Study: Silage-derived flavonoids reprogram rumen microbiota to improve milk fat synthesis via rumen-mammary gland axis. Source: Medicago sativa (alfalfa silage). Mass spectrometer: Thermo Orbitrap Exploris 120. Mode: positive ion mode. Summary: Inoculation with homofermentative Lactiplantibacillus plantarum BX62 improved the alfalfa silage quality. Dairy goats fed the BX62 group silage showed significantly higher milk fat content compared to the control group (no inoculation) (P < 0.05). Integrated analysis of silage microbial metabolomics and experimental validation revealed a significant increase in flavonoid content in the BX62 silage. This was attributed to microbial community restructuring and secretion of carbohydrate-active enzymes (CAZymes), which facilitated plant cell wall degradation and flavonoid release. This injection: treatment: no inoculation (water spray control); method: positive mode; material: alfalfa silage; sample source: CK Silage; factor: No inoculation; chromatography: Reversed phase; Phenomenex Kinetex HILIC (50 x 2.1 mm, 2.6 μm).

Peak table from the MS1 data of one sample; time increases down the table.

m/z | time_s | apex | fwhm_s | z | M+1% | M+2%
124.039 | 27 | 2.0e6 | 5 | - | - | -
428.082 | 27 | 1.8e6 | 2 | - | - | -
413.192 | 27 | 1.7e6 | 1 | - | - | -
300.075 | 27 | 1.6e6 | 4 | - | - | -
380.122 | 27 | 1.6e6 | 4 | - | - | -
469.302 | 27 | 1.6e6 | 2 | - | - | -
277.041 | 27 | 1.5e6 | 2 | - | - | -
196.944 | 27 | 1.5e6 | 2 | - | - | -
236.113 | 27 | 1.4e6 | 6 | - | - | -
147.076 | 27 | 1.3e6 | 10 | - | - | -
241.095 | 27 | 1.3e6 | 3 | - | - | -
267.111 | 28 | 9.4e6 | 3 | - | - | -
194.946 | 28 | 9.2e6 | 3 | - | - | -
182.030 | 28 | 7.6e6 | 9 | - | - | -
314.171 | 28 | 7.4e6 | 3 | 1 | 18 | -
231.071 | 28 | 5.4e6 | 9 | - | - | -
233.150 | 28 | 5.1e6 | 5 | - | - | -
323.127 | 28 | 2.6e6 | 12 | 1 | 34 | -
322.150 | 28 | 2.3e6 | 2 | - | - | -
367.197 | 28 | 2.2e6 | 3 | - | - | -
453.109 | 28 | 2.0e6 | 2 | - | - | -
258.082 | 28 | 1.9e6 | 4 | - | - | -
349.098 | 28 | 1.9e6 | 2 | - | - | -
330.202 | 28 | 1.8e6 | 3 | - | - | -
362.166 | 28 | 1.5e6 | 4 | - | - | -
276.108 | 28 | 1.5e6 | 1 | - | - | -
254.042 | 28 | 1.4e6 | 13 | - | - | -
342.166 | 28 | 6.0e6 | 4 | 1 | 17 | -
314.064 | 28 | 4.0e6 | 3 | - | - | -
113.035 | 28 | 2.6e6 | 13 | - | - | -
325.080 | 28 | 2.6e6 | 3 | - | - | -
170.081 | 28 | 2.1e6 | 6 | - | - | -
380.158 | 28 | 1.6e6 | 5 | - | - | -
200.040 | 28 | 1.5e6 | 9 | - | - | -
209.957 | 28 | 1.4e6 | 4 | - | - | -
343.207 | 28 | 1.3e6 | 3 | - | - | -
184.028 | 28 | 1.2e6 | 9 | - | - | -
455.250 | 28 | 1.2e6 | 1 | - | - | -
194.033 | 28 | 3.3e6 | 8 | - | - | -
284.100 | 28 | 1.8e6 | 5 | - | - | -
362.111 | 28 | 1.8e6 | 4 | - | - | -
245.051 | 28 | 1.3e6 | 3 | - | - | -
102.055 | 29 | 4.4e6 | 12 | - | - | -
269.126 | 29 | 1.7e6 | 3 | - | - | -
276.066 | 29 | 1.5e6 | 2 | - | - | -
74.060 | 29 | 1.3e6 | 12 | - | - | -
459.090 | 29 | 1.8e6 | 3 | - | - | -
499.298 | 29 | 1.5e6 | 2 | - | - | -
154.035 | 29 | 1.4e6 | 8 | - | - | -
384.180 | 29 | 1.3e6 | 2 | - | - | -
216.136 | 29 | 1.3e6 | 4 | - | - | -
74.032 | 29 | 5.1e6 | 7 | - | - | -
98.052 | 29 | 2.7e6 | 8 | - | - | -
195.061 | 29 | 2.5e6 | 5 | - | - | -
244.040 | 29 | 1.3e6 | 3 | - | - | -
164.074 | 30 | 9.0e6 | 12 | 1 | 9 | -
196.037 | 30 | 5.7e6 | 5 | - | - | -
115.046 | 30 | 4.3e6 | 5 | - | - | -
82.014 | 30 | 4.0e6 | 7 | - | - | -
74.033 | 30 | 3.2e6 | 5 | - | - | -
126.555 | 30 | 3.2e6 | 4 | - | - | -
123.040 | 30 | 3.0e6 | 5 | - | - | -
118.566 | 30 | 2.5e6 | 3 | - | - | -
173.066 | 30 | 2.5e6 | 8 | - | - | -
83.037 | 30 | 2.5e6 | 5 | - | - | -
175.144 | 30 | 1.7e6 | 17 | - | - | -
172.045 | 30 | 1.4e6 | 5 | - | - | -
229.011 | 30 | 1.2e6 | 4 | - | - | -
74.531 | 30 | 6.0e6 | 7 | - | - | -
106.041 | 30 | 5.2e6 | 8 | - | - | -
94.045 | 30 | 4.6e6 | 8 | - | - | -
98.034 | 30 | 3.3e6 | 5 | - | - | -
83.536 | 30 | 2.5e6 | 7 | - | - | -
144.096 | 30 | 2.3e6 | 3 | - | - | -
119.039 | 30 | 1.7e6 | 5 | - | - | -
86.518 | 30 | 1.5e6 | 8 | - | - | -
350.148 | 30 | 1.5e6 | 7 | - | - | -
94.065 | 30 | 1.2e6 | 3 | - | - | -
230.070 | 31 | 6.5e6 | 7 | - | - | -
158.047 | 31 | 5.5e6 | 8 | 2 | 17 | -
165.051 | 31 | 5.2e6 | 8 | - | - | -
158.081 | 31 | 4.8e6 | 7 | - | - | -
450.245 | 31 | 3.3e6 | 3 | 1 | 31 | -
437.177 | 31 | 3.3e6 | 4 | - | - | -
137.059 | 31 | 2.6e6 | 4 | - | - | -
71.029 | 31 | 2.3e6 | 5 | - | - | -
307.169 | 31 | 1.9e6 | 4 | - | - | -
188.023 | 31 | 1.3e6 | 7 | - | - | -
466.223 | 31 | 5.3e6 | 3 | 1 | 25 | -
241.998 | 31 | 3.6e6 | 5 | - | - | -
485.180 | 31 | 1.8e6 | 3 | - | - | -
211.039 | 31 | 1.8e6 | 8 | - | - | -
319.151 | 31 | 1.3e6 | 3 | - | - | -
342.118 | 31 | 1.3e6 | 4 | - | - | -
500.207 | 31 | 8.3e6 | 3 | 1 | 27 | -
335.128 | 31 | 7.7e6 | 4 | 1 | 17 | -
453.155 | 31 | 4.5e6 | 5 | 1 | 26 | -
484.230 | 31 | 4.2e6 | 3 | 1 | 36 | -
233.079 | 31 | 2.3e6 | 3 | - | - | -
121.060 | 31 | 2.1e6 | 3 | - | - | -
226.155 | 31 | 2.0e6 | 13 | - | - | -
168.067 | 31 | 1.9e6 | 2 | - | - | -
91.027 | 31 | 1.7e6 | 8 | - | - | -
94.515 | 31 | 1.4e6 | 6 | - | - | -
484.176 | 31 | 1.3e6 | 4 | - | - | -
350.184 | 31 | 1.3e6 | 13 | - | - | -
108.039 | 31 | 1.2e6 | 6 | - | - | -
294.065 | 32 | 9.7e6 | 5 | 1 | 13 | -
518.214 | 32 | 4.3e6 | 4 | 1 | 50 | -
245.060 | 32 | 1.7e6 | 5 | - | - | -
534.191 | 32 | 8.7e6 | 4 | 1 | 27 | -
295.165 | 32 | 7.6e6 | 4 | 1 | 15 | -
79.018 | 32 | 6.9e6 | 8 | - | - | -
97.991 | 32 | 6.2e6 | 8 | - | - | -
189.043 | 32 | 5.6e6 | 7 | - | - | -
124.024 | 32 | 5.0e6 | 9 | - | - | -
189.007 | 32 | 4.8e6 | 8 | - | - | -
123.033 | 32 | 4.6e6 | 3 | - | - | -
170.012 | 32 | 3.6e6 | 8 | - | - | -
181.028 | 32 | 3.0e6 | 7 | - | - | -
200.023 | 32 | 2.4e6 | 7 | - | - | -
83.517 | 32 | 1.9e6 | 8 | - | - | -
226.024 | 32 | 1.6e6 | 10 | - | - | -
185.060 | 32 | 1.6e6 | 4 | - | - | -
354.086 | 32 | 1.5e6 | 5 | - | - | -
98.975 | 32 | 6.9e6 | 7 | - | - | -
82.022 | 32 | 4.6e6 | 8 | - | - | -
120.021 | 32 | 4.2e6 | 6 | - | - | -
156.981 | 32 | 4.1e6 | 7 | - | - | -
102.034 | 32 | 3.7e6 | 7 | - | - | -
471.162 | 32 | 3.3e6 | 5 | 1 | 37 | -
167.084 | 32 | 2.7e6 | 3 | - | - | -
85.528 | 32 | 2.2e6 | 7 | - | - | -
519.165 | 32 | 2.2e6 | 4 | - | - | -
70.514 | 32 | 2.0e6 | 7 | - | - | -
91.036 | 32 | 1.9e6 | 8 | - | - | -
158.996 | 32 | 1.8e6 | 6 | - | - | -
200.059 | 32 | 1.5e6 | 7 | - | - | -
219.054 | 32 | 1.5e6 | 8 | - | - | -
516.140 | 32 | 1.4e6 | 5 | - | - | -
336.086 | 32 | 1.3e6 | 10 | - | - | -
306.082 | 33 | 3.8e6 | 7 | - | - | -
111.015 | 33 | 3.1e6 | 6 | - | - | -
217.038 | 33 | 1.5e6 | 7 | - | - | -
317.090 | 33 | 1.3e6 | 3 | - | - | -
198.007 | 33 | 8.4e6 | 10 | - | - | -
487.139 | 33 | 5.7e6 | 5 | 1 | 28 | -
244.165 | 33 | 4.9e6 | 32 | - | - | -
108.512 | 33 | 2.8e6 | 6 | - | - | -
307.034 | 33 | 2.4e6 | 10 | - | - | -
174.991 | 33 | 1.6e6 | 7 | - | - | -
167.052 | 33 | 1.4e6 | 8 | - | - | -
247.049 | 33 | 4.6e6 | 6 | - | - | -
132.108 | 33 | 3.0e6 | 4 | - | - | -
94.533 | 33 | 2.1e6 | 8 | - | - | -
110.060 | 34 | 1.4e6 | 3 | - | - | -
144.605 | 34 | 1.3e6 | 9 | - | - | -
166.074 | 34 | 4.2e6 | 5 | - | - | -
135.084 | 34 | 3.0e6 | 10 | - | - | -
99.507 | 34 | 3.0e6 | 7 | - | - | -
88.112 | 34 | 2.9e6 | 5 | - | - | -
457.172 | 34 | 1.8e6 | 4 | - | - | -
148.060 | 35 | 4.3e6 | 12 | - | - | -
89.507 | 35 | 4.9e6 | 8 | - | - | -
175.119 | 35 | 1.8e6 | 11 | - | - | -
130.050 | 35 | 1.6e6 | 7 | - | - | -
76.039 | 35 | 1.6e6 | 13 | - | - | -
113.964 | 35 | 1.4e6 | 7 | - | - | -
123.594 | 35 | 1.3e6 | 8 | - | - | -
134.045 | 36 | 6.0e6 | 7 | - | - | -
132.109 | 36 | 2.6e6 | 1 | - | - | -
213.980 | 36 | 2.4e6 | 5 | - | - | -
179.110 | 36 | 2.0e6 | 6 | - | - | -
186.034 | 36 | 1.8e6 | 4 | - | - | -
127.050 | 36 | 4.3e6 | 6 | - | - | -
190.163 | 36 | 2.3e6 | 32 | - | - | -
248.077 | 37 | 6.7e6 | 4 | - | - | -
206.084 | 37 | 8.8e6 | 2 | - | - | -
300.155 | 37 | 8.7e6 | 2 | 1 | 12 | -
342.166 | 37 | 8.5e6 | 2 | 1 | 17 | -
203.081 | 37 | 8.4e6 | 4 | - | - | -
289.139 | 37 | 8.2e6 | 4 | 1 | 12 | -
227.103 | 37 | 6.2e6 | 3 | - | - | -
267.110 | 37 | 6.2e6 | 2 | - | - | -
265.058 | 37 | 6.0e6 | 2 | - | - | -
258.074 | 37 | 5.3e6 | 4 | 1 | 14 | -
314.123 | 37 | 5.0e6 | 2 | - | - | -
268.104 | 37 | 4.9e6 | 8 | - | - | -
217.154 | 37 | 4.7e6 | 3 | - | - | -
357.213 | 37 | 4.6e6 | 18 | - | - | -
280.026 | 37 | 4.3e6 | 4 | - | - | -
288.192 | 37 | 4.1e6 | 3 | - | - | -
367.197 | 37 | 4.1e6 | 2 | - | - | -
443.662 | 37 | 3.1e6 | 2 | - | - | -
187.144 | 37 | 3.1e6 | 37 | - | - | -
216.136 | 37 | 2.7e6 | 2 | - | - | -
364.163 | 37 | 2.7e6 | 2 | - | - | -
353.134 | 37 | 2.5e6 | 4 | - | - | -
344.181 | 37 | 2.5e6 | 3 | - | - | -
295.129 | 37 | 2.4e6 | 3 | - | - | -
